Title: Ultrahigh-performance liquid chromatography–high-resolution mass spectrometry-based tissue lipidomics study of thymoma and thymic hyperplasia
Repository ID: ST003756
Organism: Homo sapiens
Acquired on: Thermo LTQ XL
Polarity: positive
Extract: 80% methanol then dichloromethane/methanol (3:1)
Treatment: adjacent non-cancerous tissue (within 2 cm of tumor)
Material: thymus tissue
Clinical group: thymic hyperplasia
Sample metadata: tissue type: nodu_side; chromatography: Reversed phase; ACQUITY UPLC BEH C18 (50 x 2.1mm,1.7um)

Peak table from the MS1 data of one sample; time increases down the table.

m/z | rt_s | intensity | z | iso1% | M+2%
702.570 | 612 | 2.9e4 | 1 | 39 | -
702.524 | 612 | 2.9e4 | - | - | -
188.142 | 612 | 2.2e4 | - | - | -
778.606 | 612 | 1.8e4 | - | - | -
813.549 | 612 | 1.4e4 | - | - | -
752.736 | 612 | 1.4e4 | - | - | -
198.123 | 612 | 3.2e4 | - | - | -
199.991 | 612 | 2.4e4 | - | - | -
753.519 | 613 | 2.0e4 | - | - | -
429.526 | 613 | 1.6e4 | - | - | -
721.610 | 613 | 1.1e4 | - | - | -
798.637 | 614 | 8.9e4 | 1 | 43 | -
774.539 | 614 | 3.9e4 | 1 | 46 | -
841.639 | 614 | 3.5e4 | - | - | -
734.550 | 614 | 1.7e4 | - | - | -
338.330 | 614 | 1.6e4 | - | - | -
966.428 | 614 | 1.1e4 | - | - | -
198.120 | 615 | 3.7e4 | - | - | -
836.509 | 615 | 1.3e4 | - | - | -
753.597 | 616 | 3.8e4 | - | - | -
702.515 | 616 | 2.8e4 | - | - | -
199.993 | 616 | 2.4e4 | - | - | -
702.579 | 616 | 2.2e4 | - | - | -
752.462 | 616 | 1.9e4 | - | - | -
786.642 | 616 | 1.9e4 | - | - | -
778.545 | 616 | 1.8e4 | - | - | -
752.667 | 616 | 1.7e4 | - | - | -
746.641 | 616 | 1.4e4 | - | - | -
754.533 | 616 | 1.3e4 | - | - | -
812.661 | 616 | 1.3e4 | - | - | -
778.617 | 616 | 1.3e4 | - | - | -
839.665 | 616 | 1.1e4 | - | - | -
752.675 | 617 | 1.6e4 | 1 | 35 | -
752.425 | 617 | 1.2e4 | - | - | -
732.554 | 619 | 7.6e4 | 1 | 54 | 29
198.117 | 619 | 3.3e4 | - | - | -
847.688 | 620 | 1.6e4 | 1 | 57 | -
782.567 | 621 | 4.3e4 | - | - | -
610.513 | 621 | 2.3e4 | - | - | -
812.593 | 621 | 1.8e4 | 1 | 47 | -
